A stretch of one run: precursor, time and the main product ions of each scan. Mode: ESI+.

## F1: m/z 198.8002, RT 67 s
[
109.1044 = 72
112.9571 = 39
121.0603 = 43
127.0760 = 999
127.9653 = 35
135.0722 = 47
137.0429 = 204
139.0503 = 317
149.0781 = 44
153.0848 = 333
154.9963 = 54
161.1034 = 57
170.0912 = 32
179.0203 = 158
180.9622 = 47
181.9593 = 31
]

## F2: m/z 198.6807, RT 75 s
[
107.0743 = 39
109.0978 = 51
110.9812 = 52
125.0612 = 103
127.0218 = 999
127.9738 = 33
132.9792 = 30
137.0600 = 222
139.0308 = 290
141.1253 = 57
150.0530 = 46
151.0296 = 83
153.0369 = 380
155.0551 = 37
156.0088 = 58
156.8824 = 68
158.9594 = 34
161.0496 = 33
169.1447 = 102
179.0680 = 372
180.0359 = 40
181.0659 = 180
]

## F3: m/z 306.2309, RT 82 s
[
110.0780 = 999
111.0854 = 32
123.0293 = 119
127.0464 = 31
180.9722 = 32
203.0033 = 33
222.0652 = 32
269.0444 = 38
273.0860 = 350
274.0624 = 43
285.9714 = 70
287.0495 = 85
288.0630 = 41
291.0650 = 62
]

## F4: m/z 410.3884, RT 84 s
[
134.1002 = 89
162.0865 = 297
163.1452 = 37
190.0731 = 738
191.0731 = 80
199.1104 = 50
229.0674 = 45
283.1509 = 999
284.1360 = 187
289.0591 = 222
363.0611 = 37
379.1723 = 31
390.9921 = 52
392.0527 = 41
]

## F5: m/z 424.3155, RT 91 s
[
125.0670 = 234
126.0861 = 38
139.0869 = 154
163.0786 = 115
181.0482 = 427
199.0518 = 456
200.1116 = 53
254.9417 = 33
324.0605 = 39
325.0557 = 999
326.0418 = 145
349.0387 = 34
367.0028 = 92
374.9389 = 44
375.7663 = 37
407.1406 = 51
415.0178 = 54
]

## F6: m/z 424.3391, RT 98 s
[
125.0678 = 255
139.0559 = 157
163.0657 = 146
181.0735 = 519
182.0919 = 59
199.0424 = 579
324.0887 = 67
325.0527 = 999
326.0439 = 127
335.8620 = 38
339.2680 = 33
366.9983 = 38
375.8937 = 31
406.0546 = 42
407.0284 = 36
415.1123 = 73
]

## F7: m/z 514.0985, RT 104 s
[
163.0567 = 158
294.9440 = 134
298.0114 = 350
313.9929 = 149
315.9386 = 209
317.0202 = 210
335.2668 = 133
371.0655 = 215
372.0383 = 181
389.0746 = 603
407.0245 = 198
408.0272 = 191
414.0595 = 247
415.0546 = 617
416.1084 = 929
416.6543 = 230
432.0624 = 240
433.0408 = 420
434.0756 = 271
450.9827 = 210
452.1433 = 158
452.9589 = 174
459.9162 = 180
477.9611 = 919
478.9180 = 326
494.9929 = 208
496.0274 = 999
496.9734 = 154
]

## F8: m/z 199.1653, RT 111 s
[
125.0910 = 999
125.9952 = 33
126.9894 = 104
135.1162 = 56
139.0199 = 39
163.0825 = 286
179.0707 = 58
181.0706 = 809
]

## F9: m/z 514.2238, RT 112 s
[
163.0649 = 190
315.9463 = 413
316.9869 = 244
318.0068 = 151
334.9266 = 142
336.0087 = 145
372.1281 = 168
376.0228 = 205
389.0249 = 202
393.9699 = 487
406.9867 = 181
408.0106 = 164
415.0466 = 430
416.0359 = 999
432.2093 = 158
433.1090 = 516
434.0318 = 766
449.9953 = 257
451.0495 = 544
452.0170 = 662
453.0909 = 514
454.0831 = 168
469.0609 = 154
477.0174 = 316
478.0198 = 406
495.0431 = 660
496.0161 = 679
497.0175 = 227
]

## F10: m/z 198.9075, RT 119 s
[
105.1289 = 40
122.9966 = 37
125.0224 = 601
127.0252 = 198
133.0188 = 101
137.0844 = 193
139.0823 = 61
150.9883 = 45
153.0143 = 31
155.0962 = 45
161.0714 = 208
163.1065 = 48
169.1164 = 41
179.0538 = 999
180.0499 = 78
181.0611 = 556
]

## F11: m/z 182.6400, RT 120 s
[
108.9657 = 37
123.1107 = 116
125.1090 = 535
135.0596 = 178
137.0628 = 111
138.1562 = 44
139.0725 = 430
153.0545 = 297
163.0263 = 999
163.9817 = 58
164.9761 = 134
166.0668 = 34
]

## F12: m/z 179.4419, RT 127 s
[
109.0159 = 36
119.0261 = 79
122.8975 = 179
123.1512 = 48
132.9886 = 36
135.0554 = 75
137.1147 = 39
139.0218 = 154
151.0348 = 999
154.8972 = 411
160.9930 = 514
176.8904 = 63
]

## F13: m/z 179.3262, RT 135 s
[
106.9903 = 53
123.0974 = 293
124.1500 = 130
133.0661 = 389
137.0868 = 49
147.1803 = 327
149.0206 = 70
151.0426 = 999
155.0537 = 441
158.8978 = 147
160.0597 = 455
161.0216 = 97
162.9906 = 100
]

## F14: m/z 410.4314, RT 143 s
[
134.1009 = 118
162.0441 = 338
163.0522 = 41
190.0580 = 695
191.0208 = 75
230.0504 = 44
283.0961 = 999
284.1251 = 223
288.8116 = 106
289.0857 = 172
290.0117 = 41
365.0724 = 45
379.1657 = 50
382.1219 = 41
391.1377 = 57
392.0422 = 44
392.9128 = 38
]

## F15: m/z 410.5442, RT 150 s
[
134.1359 = 64
162.0882 = 296
163.0902 = 41
190.0547 = 519
191.0562 = 75
283.1369 = 999
284.1951 = 216
289.0417 = 211
384.0519 = 59
391.0042 = 30
392.0652 = 44
392.9442 = 32
]

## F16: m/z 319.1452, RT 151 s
[
121.0771 = 316
138.1062 = 31
139.0439 = 999
140.0464 = 49
181.0590 = 84
230.9854 = 30
283.1092 = 57
299.0990 = 51
301.1215 = 103
]

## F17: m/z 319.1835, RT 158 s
[
121.0482 = 334
122.0211 = 31
125.0716 = 62
135.0843 = 32
138.0632 = 224
139.0088 = 999
162.1068 = 34
181.0594 = 119
230.9998 = 122
233.0786 = 50
247.1560 = 32
255.0544 = 37
257.1584 = 77
266.9829 = 32
272.9871 = 66
273.9587 = 64
282.0978 = 41
283.0682 = 196
284.0740 = 50
290.0848 = 63
292.3350 = 36
299.1219 = 208
300.0544 = 124
301.0623 = 253
]

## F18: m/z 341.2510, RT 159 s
[
123.0731 = 39
151.0668 = 234
161.0100 = 102
162.0537 = 999
163.0287 = 203
179.0392 = 448
197.0451 = 71
282.2210 = 31
297.0098 = 41
305.0333 = 127
312.1295 = 38
319.0515 = 35
321.0960 = 54
322.2037 = 152
323.0873 = 587
324.0562 = 87
]

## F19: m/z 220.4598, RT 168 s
[
120.1152 = 31
133.0022 = 40
147.0170 = 35
158.0760 = 75
159.1438 = 61
161.1096 = 398
162.0927 = 33
165.0551 = 35
178.0739 = 66
183.0933 = 756
185.0307 = 67
190.0820 = 51
201.0903 = 632
202.0971 = 999
203.1195 = 57
209.0843 = 37
]

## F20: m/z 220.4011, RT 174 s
[
119.1468 = 46
137.1438 = 70
148.0844 = 60
158.8988 = 124
159.1089 = 118
161.0771 = 499
162.0219 = 70
164.9915 = 58
171.9592 = 62
173.0530 = 38
183.0936 = 999
184.0800 = 228
185.1302 = 47
193.0537 = 38
200.1158 = 40
201.1603 = 572
202.0679 = 538
202.9932 = 131
203.1862 = 51
204.0384 = 41
]

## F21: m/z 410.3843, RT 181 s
[
134.1076 = 120
162.0831 = 304
163.0609 = 49
190.0608 = 526
191.0671 = 84
283.1457 = 999
284.1928 = 206
288.0770 = 31
289.0199 = 200
290.0389 = 41
294.0370 = 35
348.1097 = 34
349.0957 = 36
365.0154 = 49
366.0281 = 32
373.0511 = 43
379.1781 = 32
390.9628 = 123
391.1576 = 39
392.0029 = 172
393.0289 = 193
]

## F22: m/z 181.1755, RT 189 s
[
121.0190 = 37
123.0460 = 103
125.0857 = 229
133.0865 = 47
135.1429 = 180
137.0645 = 109
139.1088 = 748
151.0708 = 999
152.0499 = 30
153.0730 = 162
161.0568 = 163
162.2093 = 36
163.0477 = 346
164.1641 = 30
]

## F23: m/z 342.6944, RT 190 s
[
109.0833 = 60
123.0923 = 455
125.0402 = 75
137.1011 = 68
139.0696 = 60
143.0458 = 87
151.0615 = 446
152.0121 = 82
161.0442 = 577
162.0809 = 138
163.0622 = 581
164.0962 = 104
165.0187 = 253
165.2035 = 49
179.0693 = 910
180.0466 = 96
181.0697 = 570
197.0251 = 290
267.0310 = 56
285.0569 = 75
295.0308 = 49
296.0046 = 86
297.1661 = 79
305.0411 = 120
313.1402 = 104
323.0340 = 999
324.0632 = 270
325.0573 = 351
]

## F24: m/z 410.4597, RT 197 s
[
134.1159 = 72
162.0910 = 294
163.0761 = 63
190.0316 = 614
191.0861 = 55
283.1427 = 999
284.1422 = 151
289.0629 = 223
294.0539 = 37
333.9449 = 32
353.0460 = 37
366.0396 = 38
375.0841 = 34
391.0511 = 146
392.1108 = 118
393.0674 = 123
]

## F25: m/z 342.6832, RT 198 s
[
123.1038 = 144
125.0752 = 43
137.0664 = 39
151.0975 = 293
152.0949 = 43
161.0621 = 229
162.0681 = 70
163.0656 = 309
164.0085 = 32
165.0773 = 30
179.0566 = 685
180.0426 = 99
180.9986 = 124
197.0021 = 123
258.9345 = 34
304.9922 = 92
306.9731 = 32
323.0564 = 999
324.0429 = 167
325.0676 = 120
]

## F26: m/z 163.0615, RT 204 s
[
117.0219 = 999
120.9594 = 573
133.0840 = 107
134.9914 = 836
143.0813 = 172
143.9903 = 291
145.0478 = 61
]

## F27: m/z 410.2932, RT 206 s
[
134.0494 = 72
162.0990 = 465
181.0836 = 52
190.0628 = 701
211.0479 = 35
212.0521 = 61
229.1571 = 82
283.1588 = 999
284.1460 = 98
287.1411 = 56
288.8829 = 110
289.0958 = 106
319.9340 = 33
321.0081 = 112
335.0536 = 32
337.0900 = 44
348.0894 = 30
349.0912 = 198
350.1070 = 117
365.9508 = 35
373.1019 = 97
379.2298 = 58
385.3994 = 30
386.0658 = 37
390.1893 = 34
391.0734 = 242
392.0596 = 203
392.9536 = 44
]

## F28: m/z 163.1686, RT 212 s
[
121.1151 = 999
]

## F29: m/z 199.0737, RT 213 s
[
118.9817 = 92
121.0840 = 49
123.0756 = 128
124.8979 = 102
132.9594 = 67
135.0862 = 168
137.0218 = 162
139.1404 = 705
140.9940 = 108
141.1293 = 43
151.0532 = 70
157.1168 = 124
161.1270 = 315
163.0843 = 199
166.8974 = 51
178.9978 = 292
179.2069 = 41
180.1454 = 171
181.0624 = 999
]

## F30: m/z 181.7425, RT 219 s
[
107.0842 = 153
122.9643 = 158
135.1180 = 243
137.1158 = 73
139.1099 = 145
141.9550 = 31
151.0580 = 932
153.0524 = 43
161.1441 = 100
161.9683 = 45
162.2052 = 252
163.0175 = 999
168.0530 = 47
]

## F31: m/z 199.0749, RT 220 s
[
100.1057 = 32
107.1391 = 172
109.0270 = 116
121.1274 = 50
123.0509 = 99
135.0099 = 42
137.0815 = 39
139.1018 = 328
141.0049 = 65
151.0649 = 352
153.1149 = 62
155.0290 = 233
160.9805 = 107
163.0370 = 89
179.0439 = 999
180.0901 = 107
180.7887 = 91
181.0612 = 581
]

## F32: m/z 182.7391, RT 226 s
[
107.1006 = 42
121.0559 = 510
122.9974 = 62
125.1134 = 79
135.0646 = 342
137.0664 = 47
139.0669 = 270
145.0885 = 39
163.0465 = 999
163.8967 = 34
164.1507 = 76
]

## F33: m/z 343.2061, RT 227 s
[
113.0318 = 79
123.1073 = 999
124.0614 = 83
125.0572 = 261
133.1056 = 45
135.0808 = 56
137.0748 = 114
139.0607 = 126
143.0196 = 132
144.9882 = 47
151.0976 = 78
161.0412 = 153
163.0632 = 384
165.0725 = 693
166.1267 = 88
179.0800 = 99
180.0604 = 47
181.0662 = 530
182.0960 = 78
183.1006 = 108
203.0184 = 49
247.0805 = 50
252.9494 = 63
297.0620 = 61
307.0638 = 48
323.0528 = 229
324.1245 = 81
325.0429 = 278
]

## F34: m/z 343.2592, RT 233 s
[
113.0094 = 36
117.0751 = 37
123.1264 = 210
124.1013 = 31
125.0566 = 266
135.1137 = 36
139.0720 = 151
144.9540 = 43
147.0668 = 56
151.1263 = 44
161.0663 = 83
163.0643 = 518
164.0508 = 64
165.0959 = 242
179.0174 = 123
181.0865 = 999
182.1404 = 54
183.0515 = 69
191.0630 = 68
247.0004 = 34
253.0129 = 51
279.0917 = 58
289.0031 = 42
307.1061 = 40
323.0854 = 247
324.0308 = 55
324.1995 = 31
325.1011 = 272
]

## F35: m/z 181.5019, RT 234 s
[
107.0219 = 98
117.1469 = 72
119.1299 = 198
121.1039 = 337
122.9933 = 444
125.0598 = 565
133.0288 = 314
134.9352 = 111
135.1121 = 69
136.8725 = 107
137.0779 = 136
137.1563 = 36
139.0434 = 559
145.1729 = 140
151.0486 = 469
151.9572 = 30
160.9828 = 309
163.0724 = 999
164.9589 = 44
]

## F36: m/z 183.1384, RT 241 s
[
119.0471 = 82
123.0774 = 860
123.9567 = 133
125.0631 = 999
137.1431 = 519
142.1158 = 238
163.1150 = 423
164.9620 = 847
165.1250 = 135
]

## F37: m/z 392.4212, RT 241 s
[
183.0732 = 99
300.1276 = 43
301.1118 = 999
302.0934 = 90
347.3243 = 41
347.8007 = 65
348.8422 = 30
]

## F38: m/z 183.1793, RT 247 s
[
116.9598 = 85
117.1530 = 78
119.0219 = 74
123.0809 = 999
124.0522 = 75
128.9548 = 38
145.0777 = 67
153.0219 = 162
163.0502 = 942
165.1135 = 68
]

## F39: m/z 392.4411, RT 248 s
[
183.0800 = 84
300.0875 = 102
301.0673 = 999
302.0925 = 103
347.8214 = 52
348.0538 = 32
373.0378 = 39
]

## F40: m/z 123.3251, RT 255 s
[
105.2296 = 999
]

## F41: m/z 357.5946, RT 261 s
[
177.0602 = 65
221.0750 = 50
255.0655 = 101
265.0760 = 108
267.0975 = 69
269.0258 = 63
283.0523 = 202
284.1215 = 57
285.0579 = 55
287.0961 = 54
293.0579 = 138
294.0693 = 86
295.0743 = 77
297.0950 = 108
301.0830 = 157
310.0770 = 69
311.1063 = 325
312.0847 = 74
313.0909 = 89
315.1675 = 69
320.2361 = 55
321.1187 = 216
322.1578 = 93
329.0512 = 112
338.1427 = 141
339.0873 = 999
340.1033 = 206
340.9908 = 50
]

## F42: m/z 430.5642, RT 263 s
[
199.1501 = 354
234.1805 = 212
249.0527 = 876
250.0286 = 183
251.0849 = 228
267.1774 = 205
272.0380 = 180
301.3038 = 154
339.1347 = 267
351.0475 = 158
356.9872 = 224
361.9567 = 150
369.1185 = 222
369.9600 = 208
383.1929 = 483
384.1141 = 177
385.0654 = 411
393.0744 = 156
395.0983 = 269
397.1462 = 326
401.1155 = 150
402.0162 = 322
403.0473 = 422
411.0972 = 863
412.0489 = 665
412.2925 = 186
413.0589 = 999
414.0251 = 349
]

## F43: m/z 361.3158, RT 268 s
[
199.0935 = 223
201.0475 = 225
209.0641 = 188
211.1261 = 343
213.0415 = 156
221.0588 = 213
223.0713 = 272
225.0803 = 482
227.0252 = 267
229.0784 = 208
237.0743 = 283
239.0933 = 563
241.1225 = 385
249.1121 = 215
251.1305 = 218
253.1257 = 241
257.0517 = 812
258.1119 = 168
259.0816 = 413
265.0536 = 284
267.0406 = 999
279.0899 = 590
281.1005 = 176
285.0900 = 635
297.0840 = 345
299.1222 = 159
307.1177 = 223
325.0978 = 320
]

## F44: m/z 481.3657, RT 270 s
[
163.0824 = 49
221.0496 = 59
235.0765 = 53
253.0266 = 37
283.0862 = 660
284.1054 = 160
285.0770 = 92
287.1318 = 68
291.0372 = 69
300.1205 = 166
301.1077 = 246
302.1226 = 130
303.0689 = 47
331.0865 = 999
332.1454 = 299
349.1129 = 98
350.1667 = 38
361.1369 = 38
373.1266 = 107
390.1039 = 65
406.1256 = 52
448.0848 = 64
449.0649 = 42
450.1185 = 54
462.0902 = 109
463.0888 = 241
464.1070 = 167
465.0938 = 54
]

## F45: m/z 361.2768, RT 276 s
[
163.1102 = 118
191.0701 = 570
197.0306 = 110
225.1073 = 166
229.1139 = 338
239.1088 = 174
241.0520 = 711
242.0554 = 115
249.0454 = 115
255.0990 = 167
257.0857 = 119
259.0203 = 151
265.0552 = 187
267.0412 = 196
269.0561 = 170
279.1104 = 153
281.1043 = 137
283.0836 = 189
285.1019 = 328
297.1126 = 231
299.1410 = 136
301.0538 = 175
307.0815 = 429
325.1011 = 823
341.0721 = 277
342.1023 = 140
343.1172 = 999
344.0519 = 208
]

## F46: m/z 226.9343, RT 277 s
[
101.0529 = 55
109.1333 = 999
111.1154 = 45
121.0964 = 189
126.9672 = 293
127.1367 = 299
139.0105 = 285
139.1532 = 92
145.0705 = 104
146.9299 = 113
149.1033 = 69
151.0587 = 64
153.0720 = 100
161.2092 = 57
162.9892 = 61
165.1339 = 135
166.9623 = 108
167.1343 = 177
173.0848 = 99
181.0842 = 89
183.0097 = 145
184.0501 = 210
191.0840 = 628
193.1234 = 480
195.0854 = 92
197.1156 = 48
207.0864 = 374
209.0499 = 780
]

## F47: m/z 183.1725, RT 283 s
[
111.0783 = 220
118.9541 = 97
125.0844 = 69
163.0972 = 370
165.0716 = 999
]

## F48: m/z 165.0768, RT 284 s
[
122.9656 = 999
]

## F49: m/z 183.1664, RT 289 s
[
108.9901 = 65
111.0796 = 306
117.1157 = 91
119.1157 = 87
123.0506 = 152
127.0216 = 97
133.0392 = 131
138.9715 = 126
144.9864 = 81
147.0992 = 474
151.1016 = 72
163.0280 = 999
164.1741 = 134
165.0964 = 914
]

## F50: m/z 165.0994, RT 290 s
[
109.0527 = 270
113.8691 = 289
117.0929 = 999
120.9932 = 237
123.0529 = 411
135.0954 = 543
145.0177 = 37
147.0521 = 117
]

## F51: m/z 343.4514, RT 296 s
[
159.0950 = 85
161.1084 = 72
163.1053 = 227
187.0752 = 70
197.0686 = 73
213.0633 = 88
215.0839 = 254
223.1073 = 90
225.0982 = 104
237.0966 = 205
239.1173 = 127
249.1228 = 59
251.1320 = 78
255.0919 = 109
257.0634 = 365
261.1104 = 63
265.0851 = 180
269.0832 = 229
279.1263 = 250
280.1324 = 59
281.1508 = 95
283.0793 = 390
284.0974 = 78
285.0750 = 144
297.1172 = 284
307.0774 = 304
325.0966 = 999
326.0882 = 86
]

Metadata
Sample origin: Fungi
Mass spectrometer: amaZon X
Preparation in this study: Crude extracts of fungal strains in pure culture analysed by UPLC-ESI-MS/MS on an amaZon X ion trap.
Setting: root endosphere isolate
Method: UPLC-ESI-MS/MS, amaZon X
Material: crude extract of pure fungal culture
Dataset: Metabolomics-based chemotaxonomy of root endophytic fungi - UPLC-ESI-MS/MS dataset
